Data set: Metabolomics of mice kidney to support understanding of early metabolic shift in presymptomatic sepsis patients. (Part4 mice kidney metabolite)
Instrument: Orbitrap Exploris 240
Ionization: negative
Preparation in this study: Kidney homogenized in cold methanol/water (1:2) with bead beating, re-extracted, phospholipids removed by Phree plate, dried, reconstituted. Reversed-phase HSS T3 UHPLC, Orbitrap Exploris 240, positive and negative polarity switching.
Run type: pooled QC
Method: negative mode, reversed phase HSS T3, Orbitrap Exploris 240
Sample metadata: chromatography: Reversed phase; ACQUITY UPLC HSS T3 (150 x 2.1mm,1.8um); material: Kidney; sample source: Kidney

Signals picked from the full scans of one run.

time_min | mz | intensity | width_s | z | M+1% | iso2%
7.20 | 459.283 | 9.5e4 | 4 | - | - | -
7.20 | 738.347 | 7.9e4 | 3 | 1 | 32 | -
7.20 | 727.332 | 7.6e4 | 3 | - | - | -
7.20 | 711.328 | 6.7e4 | 3 | - | - | -
7.20 | 415.236 | 6.6e4 | 3 | - | - | -
7.20 | 476.273 | 6.6e4 | 3 | - | - | -
7.20 | 441.308 | 6.2e4 | 3 | - | - | -
7.20 | 649.316 | 5.5e4 | 3 | - | - | -
7.21 | 243.124 | 1.4e5 | 6 | - | - | -
7.21 | 529.249 | 1.1e5 | 5 | - | - | -
7.21 | 413.277 | 1.0e5 | 4 | - | - | -
7.21 | 335.110 | 9.7e4 | 3 | - | - | -
7.21 | 415.256 | 8.6e4 | 5 | - | - | -
7.21 | 451.233 | 6.9e4 | 3 | - | - | -
7.21 | 102.933 | 5.3e4 | 5 | - | - | -
7.22 | 774.420 | 1.0e5 | 3 | - | - | -
7.22 | 635.339 | 7.6e4 | 5 | 1 | 33 | -
7.22 | 543.265 | 7.3e4 | 3 | - | - | -
7.22 | 429.272 | 6.2e4 | 3 | - | - | -
7.22 | 719.373 | 5.4e4 | 5 | - | - | -
7.22 | 478.250 | 5.3e4 | 4 | - | - | -
7.23 | 406.198 | 2.6e5 | 3 | 1 | 22 | -
7.23 | 255.066 | 1.5e5 | 2 | - | - | -
7.23 | 575.270 | 9.6e4 | 3 | - | - | -
7.23 | 677.337 | 5.7e4 | 3 | - | - | -
7.23 | 507.282 | 5.7e4 | 3 | - | - | -
7.24 | 211.098 | 3.3e5 | 4 | 1 | 11 | -
7.24 | 183.005 | 1.4e5 | 3 | - | - | -
7.24 | 597.326 | 9.3e4 | 3 | - | - | -
7.24 | 167.108 | 8.7e4 | 4 | - | - | -
7.25 | 484.153 | 3.1e5 | 3 | - | - | -
7.25 | 390.240 | 2.6e5 | 4 | 1 | 20 | -
7.25 | 185.082 | 1.6e5 | 5 | - | - | -
7.25 | 935.488 | 1.4e5 | 3 | 1 | 46 | -
7.25 | 249.032 | 1.1e5 | 3 | - | - | -
7.25 | 925.460 | 7.5e4 | 3 | - | - | -
7.25 | 609.281 | 5.9e4 | 3 | 1 | 36 | -
7.26 | 67.936 | 8.0e4 | 3 | - | - | -
7.26 | 725.407 | 7.2e4 | 3 | - | - | -
7.27 | 299.935 | 2.4e5 | 3 | - | - | -
7.27 | 301.932 | 9.0e4 | 3 | - | - | -
7.27 | 471.283 | 7.9e4 | 3 | - | - | -
7.27 | 804.919 | 6.0e4 | 3 | - | - | -
7.27 | 299.096 | 5.6e4 | 4 | - | - | -
7.29 | 224.027 | 2.7e5 | 3 | - | - | -
7.29 | 225.025 | 2.3e5 | 3 | - | - | -
7.29 | 125.097 | 2.0e5 | 3 | - | - | -
7.29 | 329.927 | 1.4e5 | 3 | - | - | -
7.29 | 503.309 | 1.2e5 | 3 | - | - | -
7.29 | 209.079 | 1.1e5 | 3 | - | - | -
7.29 | 242.038 | 9.4e4 | 2 | - | - | -
7.29 | 457.303 | 8.7e4 | 3 | - | - | -
7.29 | 332.020 | 8.1e4 | 3 | - | - | -
7.29 | 243.036 | 7.7e4 | 2 | - | - | -
7.29 | 287.044 | 7.5e4 | 3 | - | - | -
7.29 | 225.008 | 7.1e4 | 3 | - | - | -
7.29 | 287.022 | 7.1e4 | 3 | - | - | -
7.29 | 270.020 | 6.8e4 | 3 | - | - | -
7.29 | 331.924 | 6.2e4 | 3 | - | - | -
7.29 | 328.026 | 5.2e4 | 3 | - | - | -
7.30 | 186.114 | 2.6e5 | 3 | 1 | 10 | -
7.30 | 571.296 | 9.6e4 | 3 | - | - | -
7.30 | 493.280 | 8.6e4 | 3 | - | - | -
7.31 | 255.070 | 6.9e4 | 3 | - | - | -
7.31 | 510.330 | 6.2e4 | 3 | - | - | -
7.31 | 816.413 | 5.6e4 | 3 | - | - | -
7.31 | 155.071 | 5.2e4 | 3 | - | - | -
7.32 | 503.252 | 3.2e5 | 3 | 1 | 26 | -
7.32 | 487.314 | 1.6e5 | 3 | 1 | 33 | -
7.32 | 555.302 | 1.6e5 | 3 | - | - | -
7.32 | 477.286 | 1.1e5 | 3 | - | - | -
7.32 | 441.308 | 1.1e5 | 3 | - | - | -
7.32 | 504.304 | 1.1e5 | 2 | - | - | -
7.32 | 348.051 | 1.0e5 | 3 | - | - | -
7.33 | 402.261 | 2.5e5 | 3 | 1 | 19 | -
7.33 | 356.255 | 2.3e5 | 3 | 1 | 17 | -
7.33 | 392.232 | 1.3e5 | 3 | - | - | -
7.33 | 271.166 | 7.8e4 | 3 | - | - | -
7.33 | 470.249 | 6.8e4 | 4 | - | - | -
7.34 | 717.394 | 1.6e5 | 3 | 1 | 41 | -
7.34 | 734.410 | 1.4e5 | 3 | 1 | 43 | -
7.34 | 885.509 | 7.1e4 | 3 | 1 | 57 | -
7.34 | 145.087 | 6.8e4 | 3 | - | - | -
7.35 | 303.145 | 6.9e4 | 3 | - | - | -
7.36 | 214.145 | 2.9e5 | 3 | - | - | -
7.36 | 299.026 | 2.8e5 | 3 | - | - | -
7.36 | 271.061 | 2.2e5 | 3 | - | - | -
7.36 | 834.441 | 1.0e5 | 3 | - | - | -
7.36 | 578.279 | 9.4e4 | 3 | - | - | -
7.36 | 824.411 | 7.4e4 | 3 | - | - | -
7.36 | 300.026 | 5.5e4 | 5 | - | - | -
7.37 | 656.295 | 1.3e5 | 3 | - | - | -
7.37 | 542.303 | 1.1e5 | 3 | - | - | -
7.37 | 605.298 | 9.8e4 | 3 | - | - | -
7.37 | 588.308 | 6.0e4 | 3 | - | - | -
7.39 | 253.192 | 3.9e5 | 3 | 1 | 16 | -
7.39 | 236.096 | 3.1e5 | 3 | - | - | -
7.39 | 253.051 | 1.7e5 | 3 | - | - | -
7.39 | 199.098 | 1.1e5 | 5 | - | - | -
7.39 | 255.062 | 9.1e4 | 3 | - | - | -
